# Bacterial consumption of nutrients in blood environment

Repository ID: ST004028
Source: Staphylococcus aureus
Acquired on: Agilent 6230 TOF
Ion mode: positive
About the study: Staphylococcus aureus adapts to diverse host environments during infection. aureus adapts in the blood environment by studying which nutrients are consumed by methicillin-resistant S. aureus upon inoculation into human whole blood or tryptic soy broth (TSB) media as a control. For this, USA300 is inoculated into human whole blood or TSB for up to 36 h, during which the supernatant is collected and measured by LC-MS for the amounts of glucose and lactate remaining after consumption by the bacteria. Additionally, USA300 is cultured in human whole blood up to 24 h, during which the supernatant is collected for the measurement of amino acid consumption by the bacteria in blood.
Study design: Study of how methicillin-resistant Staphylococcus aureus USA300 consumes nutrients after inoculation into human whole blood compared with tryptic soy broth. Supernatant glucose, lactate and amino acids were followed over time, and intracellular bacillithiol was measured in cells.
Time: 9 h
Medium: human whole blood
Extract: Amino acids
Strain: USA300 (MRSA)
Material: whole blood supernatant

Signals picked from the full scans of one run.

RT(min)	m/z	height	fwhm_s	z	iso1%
5.11	367.157	1.2e4	12	-	-
5.11	820.532	1.0e4	5	-	-
5.11	249.066	8.8e3	13	-	-
5.11	819.621	8.0e3	38	-	-
5.11	756.558	7.9e3	14	-	-
5.11	764.554	7.6e3	66	-	-
5.11	334.163	6.8e3	12	-	-
5.13	527.165	1.6e4	11	-	-
5.13	561.235	1.5e4	433	-	-
5.13	214.255	1.3e4	14	-	-
5.13	663.458	1.2e4	377	-	-
5.13	322.190	1.1e4	14	-	-
5.13	728.566	1.1e4	16	-	-
5.13	397.224	9.5e3	24	-	-
5.13	107.048	8.8e3	42	-	-
5.13	370.179	8.3e3	6	-	-
5.13	497.249	7.8e3	11	-	-
5.13	344.146	7.7e3	14	-	-
5.13	348.183	7.1e3	9	-	-
5.14	431.178	1.9e4	10	-	-
5.14	828.540	1.7e4	13	1	56
5.14	264.152	1.6e4	10	-	-
5.14	1118.470	1.3e4	10	1	65
5.14	745.590	1.0e4	12	-	-
5.14	210.053	9.6e3	16	-	-
5.14	749.556	9.4e3	10	-	-
5.14	746.570	9.3e3	77	-	-
5.14	329.284	8.4e3	12	-	-
5.14	719.517	7.9e3	5	-	-
5.14	555.363	7.1e3	7	-	-
5.14	575.483	7.1e3	30	-	-
5.16	295.164	3.2e4	8	-	-
5.16	680.489	3.1e4	15	1	50
5.16	226.146	2.8e4	13	-	-
5.16	824.556	2.7e4	16	1	55
5.16	252.114	2.6e4	10	-	-
5.16	834.598	2.0e4	71	1	45
5.16	272.262	1.2e4	7	-	-
5.16	772.592	1.2e4	59	1	54
5.16	532.237	1.1e4	10	-	-
5.16	229.092	1.0e4	11	-	-
5.16	332.124	9.8e3	8	-	-
5.16	476.314	8.2e3	5	-	-
5.16	549.420	8.1e3	5	-	-
5.16	849.564	7.3e3	14	-	-
5.16	821.552	6.9e3	9	-	-
5.16	131.051	6.9e3	6	-	-
5.18	149.062	2.6e4	16	-	-
5.18	624.372	2.2e4	10	1	41
5.18	212.134	2.0e4	9	-	-
5.18	312.120	1.5e4	17	-	-
5.18	116.061	8.5e3	11	-	-
5.18	763.584	8.3e3	10	-	-
5.18	556.362	8.3e3	6	-	-
5.18	268.114	8.0e3	6	-	-
5.18	178.011	7.4e3	5	-	-
5.18	74.023	7.0e3	6	-	-
5.18	388.259	6.8e3	19	-	-
5.19	209.106	3.0e4	11	-	-
5.19	744.586	1.8e4	18	-	-
5.19	210.111	1.6e4	13	-	-
5.19	418.374	1.3e4	13	-	-
5.19	554.369	1.2e4	4	-	-
5.19	220.042	1.2e4	8	-	-
5.19	304.154	1.1e4	11	-	-
5.19	394.251	1.1e4	4	-	-
5.19	526.245	1.1e4	8	-	-
5.19	767.563	1.1e4	15	-	-
5.19	286.275	1.0e4	14	-	-
5.19	165.100	9.6e3	13	-	-
5.19	386.182	8.1e3	6	-	-
5.19	565.364	7.4e3	16	-	-
5.19	412.189	7.3e3	9	-	-
5.19	850.570	6.7e3	10	-	-
5.19	430.317	6.5e3	22	-	-
5.21	136.069	2.7e4	8	-	-
5.21	297.064	2.2e4	11	-	-
5.21	871.320	1.4e4	7	-	-
5.21	119.017	1.3e4	9	-	-
5.21	549.084	1.3e4	13	-	-
5.21	281.152	9.1e3	4	-	-
5.21	706.263	9.1e3	7	-	-
5.21	214.054	7.9e3	4	-	-
5.23	739.518	3.6e4	9	1	47
5.23	751.571	2.4e4	14	1	57
5.23	165.058	2.2e4	10	-	-
5.23	430.246	1.6e4	191	-	-
5.23	202.218	1.1e4	12	-	-
5.23	706.559	8.4e3	4	-	-
5.23	551.382	8.2e3	10	-	-
5.23	250.168	7.1e3	7	-	-
5.24	493.285	3.2e4	5	-	-
5.24	741.531	2.6e4	9	-	-
5.24	246.245	2.6e4	28	-	-
5.24	848.305	2.3e4	6	1	40
5.24	727.569	2.0e4	17	-	-
5.24	515.283	1.9e4	8	-	-
5.24	742.552	1.4e4	5	1	50
5.24	193.091	1.4e4	10	-	-
5.24	282.126	1.1e4	6	-	-
5.24	664.460	1.0e4	14	-	-
5.24	699.533	8.3e3	9	-	-
5.24	317.153	8.1e3	11	-	-
5.24	696.495	8.1e3	7	-	-
5.24	713.509	7.8e3	6	-	-
5.24	381.205	7.7e3	12	-	-
5.26	536.276	3.7e4	7	1	30
5.26	192.159	3.4e4	9	-	-
5.26	673.530	2.7e4	6	1	47
5.26	189.090	2.3e4	4	-	-
5.26	646.507	2.3e4	8	1	51
5.26	197.124	2.0e4	13	-	-
5.26	427.260	2.0e4	10	-	-
5.26	490.225	1.7e4	26	-	-
5.26	492.269	1.7e4	8	-	-
5.26	798.329	1.7e4	6	-	-
5.26	568.342	1.6e4	5	-	-
5.26	716.397	1.6e4	7	-	-
5.26	794.571	1.5e4	4	-	-
5.26	1073.707	1.5e4	12	1	72
5.26	498.252	1.2e4	13	-	-
5.26	816.284	1.2e4	5	-	-
5.26	305.180	1.2e4	4	-	-
5.26	318.301	1.2e4	24	-	-
5.26	591.398	1.0e4	6	-	-
5.26	608.367	7.8e3	4	-	-
5.28	57.060	2.4e4	8	-	-
5.28	328.281	2.3e4	7	-	-
5.28	411.261	2.2e4	7	-	-
5.28	164.127	2.0e4	7	-	-
5.28	508.383	2.0e4	5	-	-
5.28	56.050	1.9e4	8	-	-
5.28	407.226	1.8e4	4	-	-
5.28	392.234	1.6e4	4	-	-
5.28	591.320	1.6e4	5	-	-
5.28	450.251	1.5e4	6	-	-
5.28	572.364	1.5e4	8	-	-
5.28	314.229	1.4e4	10	-	-
5.28	435.213	1.3e4	8	-	-
5.28	632.493	1.3e4	4	-	-
5.28	394.244	1.3e4	6	-	-
5.28	522.359	1.3e4	4	-	-
5.28	344.217	1.1e4	4	-	-
5.28	570.353	9.7e3	5	-	-
5.28	458.383	9.0e3	228	-	-
5.28	578.377	8.8e3	11	-	-
5.28	369.245	8.7e3	10	-	-
5.28	365.191	8.5e3	6	-	-
5.28	444.323	8.2e3	6	-	-
5.28	717.383	7.6e3	5	-	-
5.28	69.068	7.5e3	5	-	-
5.29	202.122	3.0e4	4	-	-
5.29	286.203	2.5e4	8	-	-
5.29	310.204	2.3e4	21	-	-
5.29	695.506	1.3e4	9	-	-
5.29	473.260	1.2e4	4	-	-
5.29	548.357	1.0e4	10	-	-
5.29	483.257	6.7e3	7	-	-
5.31	271.156	3.0e4	8	-	-
5.31	290.164	2.4e4	5	-	-
5.31	263.091	2.3e4	14	-	-
5.31	382.191	1.9e4	4	-	-
5.31	711.541	1.8e4	9	1	47
5.31	566.327	1.8e4	8	-	-
5.31	299.090	1.7e4	9	-	-
5.31	650.455	1.5e4	5	-	-
5.33	291.049	3.2e4	5	-	-
5.33	256.177	1.9e4	127	-	-
5.33	154.021	1.7e4	5	-	-
5.33	659.410	1.5e4	4	-	-
5.33	272.192	9.5e3	6	-	-
5.33	584.281	9.0e3	5	-	-
5.34	144.983	3.3e4	6	-	-
5.34	250.228	2.1e4	5	-	-
5.34	70.065	1.8e4	7	-	-
5.34	238.142	1.4e4	4	-	-
5.34	316.212	1.3e4	5	-	-
5.34	404.112	1.2e4	4	-	-
5.34	793.546	1.1e4	37	-	-
5.34	624.342	1.1e4	400	-	-
5.34	99.092	1.0e4	9	-	-
5.34	186.118	8.0e3	5	-	-
5.34	251.232	7.4e3	4	-	-
5.34	850.557	7.1e3	4	-	-
5.36	204.039	3.6e4	4	-	-
5.36	272.027	3.6e4	4	-	-
5.36	193.171	3.3e4	5	-	-
5.36	203.081	2.9e4	5	-	-
5.36	298.029	2.8e4	4	-	-
5.36	112.087	1.6e4	6	-	-
5.36	230.041	1.5e4	4	-	-
5.36	183.098	1.5e4	5	-	-
5.36	540.318	1.3e4	9	-	-
5.36	366.017	1.3e4	3	-	-
5.36	152.124	1.3e4	4	-	-
5.36	736.543	9.0e3	8	1	66
5.38	55.029	2.6e4	182	-	-
5.38	378.198	1.6e4	9	-	-
5.38	128.140	1.3e4	4	-	-
5.38	422.233	8.0e3	4	-	-
5.39	350.271	7.7e3	7	-	-
5.41	426.216	1.6e4	6	-	-
5.41	413.321	7.8e3	13	-	-
5.41	400.314	7.5e3	26	-	-
5.41	181.140	7.1e3	6	-	-
5.41	475.328	6.5e3	36	-	-
5.43	80.048	1.1e4	6	-	-
5.44	128.108	1.6e4	9	-	-
5.44	409.190	7.6e3	11	-	-
5.46	88.110	1.1e4	82	-	-
5.46	522.354	8.4e3	14	-	-
5.48	87.092	3.5e4	28	-	-
5.48	132.075	3.2e4	25	-	-
5.48	155.069	9.6e3	9	-	-
5.49	179.094	3.4e4	14	-	-
5.49	499.909	6.9e3	91	-	-
5.51	147.074	1.7e4	118	-	-
5.51	74.062	7.6e3	8	-	-
5.53	974.812	3.6e4	86	1	17
5.53	164.090	2.9e4	225	-	-
5.53	1110.785	2.7e4	84	1	22
5.53	1008.804	8.7e3	80	-	-
5.53	1076.792	8.0e3	78	-	-
5.53	839.843	7.7e3	89	1	41
5.53	872.833	7.5e3	80	-	-
5.54	1042.798	3.1e4	84	1	21
5.58	1178.771	2.3e4	83	1	23
5.58	108.080	1.7e4	24	-	-
5.58	940.818	9.2e3	79	-	-
5.58	590.326	7.1e3	13	-	-
5.61	241.021	2.3e4	140	-	-
5.61	352.984	1.2e4	93	-	-
5.63	267.981	2.9e4	94	-	-
5.63	227.958	1.0e4	104	-	-
5.64	335.969	2.6e4	93	-	-
5.66	258.036	2.1e4	134	1	13
5.66	284.996	1.4e4	101	-	-
5.66	634.313	1.4e4	15	1	36
5.68	682.330	2.3e4	14	1	34
5.69	568.339	1.6e4	14	1	39
5.69	490.223	7.0e3	28	-	-
5.74	1144.778	7.0e3	79	-	-
5.74	748.301	6.8e3	17	-	-
5.76	680.314	1.5e4	15	1	37
5.76	522.357	1.3e4	17	1	33
5.79	101.079	7.5e3	21	-	-
5.81	532.350	1.3e4	15	1	35
5.84	217.009	3.2e4	146	-	-
5.89	678.301	2.0e4	14	1	31
5.89	746.289	1.1e4	12	1	33
5.91	858.259	1.4e4	13	-	-
5.93	207.209	1.7e4	16	-	-
5.93	502.337	9.5e3	14	-	-
5.93	926.245	9.1e3	15	1	40
5.93	994.232	6.8e3	14	-	-
5.93	363.934	6.5e3	97	-	-
5.94	790.274	1.9e4	15	1	34
5.96	534.303	7.5e3	20	-	-
6.06	568.339	1.7e4	12	1	32
6.06	634.313	1.5e4	12	-	-
6.08	682.329	2.4e4	13	1	34
6.08	516.301	1.7e4	20	-	-
6.08	750.313	1.4e4	17	1	39
6.08	818.315	7.0e3	13	-	-
6.09	504.315	8.6e3	12	-	-
6.09	129.067	7.5e3	31	-	-
6.11	490.220	7.7e3	19	-	-
6.16	680.315	1.6e4	14	1	38
6.16	522.357	1.4e4	14	1	36
6.16	748.301	7.6e3	13	-	-
6.18	530.357	9.9e3	11	-	-
6.18	194.107	9.8e3	24	-	-
6.19	83.060	2.1e4	104	-	-
6.19	116.071	2.1e4	19	-	-
6.19	532.355	1.5e4	15	1	33
6.24	490.291	1.5e4	19	1	34
6.26	678.301	2.2e4	13	1	34
6.26	558.289	6.6e3	16	-	-
6.28	746.289	1.0e4	11	1	44
6.33	207.209	2.1e4	10	1	12
6.33	400.312	6.6e3	36	-	-
6.34	790.273	2.1e4	13	1	37
6.34	926.246	1.1e4	13	1	33
6.34	994.233	6.9e3	14	1	40
6.34	150.022	6.5e3	218	-	-
6.36	858.259	1.4e4	13	1	37
6.36	413.315	7.1e3	10	-	-
6.38	534.302	8.7e3	15	1	36
6.38	466.337	6.6e3	77	-	-
6.41	90.055	8.8e3	30	-	-
6.42	504.341	1.3e4	13	1	31
6.42	619.439	8.6e3	101	-	-
6.47	516.301	1.8e4	16	1	38
6.47	517.370	9.1e3	114	-	-
6.47	322.190	6.9e3	20	-	-
6.49	194.111	9.6e3	20	-	-
6.52	540.892	1.0e4	100	-	-
6.52	744.853	7.0e3	97	-	-
6.52	295.155	6.9e3	47	-	-
6.54	504.323	1.0e4	7	1	37
6.54	295.213	7.4e3	16	-	-
6.56	559.520	2.3e4	37	1	40
6.56	532.387	7.8e3	30	-	-
6.56	349.187	6.9e3	212	-	-
6.57	608.879	1.2e4	98	-	-
6.57	169.087	1.2e4	223	-	-
6.57	541.245	7.1e3	21	-	-
6.57	385.161	6.6e3	72	-	-
6.57	1084.785	6.6e3	92	-	-
6.59	413.322	8.8e3	29	1	36
6.61	355.285	2.1e4	174	-	-
6.61	532.216	1.3e4	16	2	46
6.61	110.059	1.2e4	340	-	-
6.61	530.360	1.0e4	14	-	-
6.61	270.195	9.2e3	78	-	-
6.61	430.736	7.7e3	15	-	-
6.61	1016.797	6.8e3	94	-	-
6.62	837.468	3.0e4	16	1	44
6.62	498.223	2.4e4	18	2	53
6.62	385.295	1.2e4	192	-	-
6.62	464.231	1.0e4	17	2	35
6.62	444.340	9.1e3	221	-	-
6.62	566.210	8.0e3	17	2	55
6.62	408.315	6.5e3	63	-	-
6.64	430.242	1.9e4	46	-	-
6.64	575.416	9.9e3	100	-	-
6.64	396.242	9.8e3	16	2	49
6.64	457.351	8.7e3	225	-	-
6.64	948.812	7.4e3	98	-	-
6.66	141.087	1.2e4	90	-	-
6.66	165.108	7.0e3	45	-	-
6.66	501.378	6.7e3	121	-	-
6.67	217.110	1.6e4	102	-	-
6.67	341.267	6.8e3	85	-	-
6.69	154.060	1.7e4	25	-	-
6.69	204.126	1.2e4	53	-	-
6.69	397.228	8.6e3	213	-	-
6.69	269.112	7.2e3	12	-	-
6.71	155.059	1.8e4	5	-	-
6.71	490.291	1.6e4	14	1	27
6.71	400.315	9.4e3	86	-	-
6.71	406.333	9.0e3	44	-	-
6.71	541.250	7.1e3	56	-	-
6.72	215.130	8.6e3	163	-	-
6.74	273.168	7.2e3	70	-	-
6.76	261.136	1.3e4	191	-	-
6.76	880.825	7.3e3	98	-	-
6.79	133.007	1.1e4	199	-	-
6.79	490.219	7.1e3	35	-	-
6.81	174.035	1.2e4	199	-	-
6.82	504.345	1.4e4	16	1	37
6.82	429.320	1.3e4	152	-	-
6.82	409.193	6.6e3	68	-	-
6.84	98.057	1.7e4	59	-	-
6.86	152.023	1.4e4	42	-	-
6.86	305.164	9.0e3	214	-	-
6.87	1194.746	7.8e3	50	-	-
6.87	556.865	7.0e3	183	-	-
6.91	624.852	6.6e3	175	-	-
6.92	990.786	1.0e4	58	-	-
6.92	1126.759	8.6e3	53	-	-
6.92	114.064	7.0e3	24	-	-
6.96	1058.772	1.0e4	55	-	-
7.01	786.826	1.5e4	68	-	-
7.01	322.187	7.0e3	14	-	-
7.02	718.839	1.8e4	74	-	-
7.02	854.813	1.4e4	70	-	-
7.02	922.799	1.2e4	57	-	-
7.04	837.468	3.4e4	14	1	46
7.04	141.091	8.9e3	8	-	-
7.04	905.455	8.6e3	15	1	49
7.04	506.211	6.5e3	16	-	-
7.06	269.107	1.1e4	104	-	-
7.07	446.892	2.8e4	111	-	-
7.07	514.879	2.5e4	97	-	-
7.07	116.106	1.1e4	88	-	-
7.09	785.460	7.2e3	13	1	50
7.12	116.071	3.5e4	15	-	-
7.12	1142.733	6.6e3	72	-	-
7.16	650.852	1.6e4	83	-	-
7.22	582.866	1.9e4	90	-	-
7.24	265.171	7.6e3	6	-	-
7.27	1074.746	7.3e3	77	-	-
7.32	265.176	7.6e3	9	-	-
7.34	147.077	1.2e4	10	-	-
7.36	399.248	8.8e3	47	-	-
7.37	289.159	6.9e3	148	-	-
7.39	129.068	1.7e4	19	-	-
7.41	322.189	7.9e3	99	-	-
7.44	1006.760	8.1e3	78	-	-
7.44	244.929	7.1e3	122	-	-
7.46	295.213	8.8e3	115	-	-
7.46	938.773	8.7e3	85	-	-
7.47	147.075	1.2e4	6	-	-
7.47	167.096	7.9e3	125	-	-
7.49	265.176	9.4e3	6	-	-
7.49	413.322	7.0e3	8	-	-
7.51	378.905	3.3e4	117	-	-
7.56	293.174	6.5e3	11	-	-
7.57	517.253	1.0e4	127	-	-
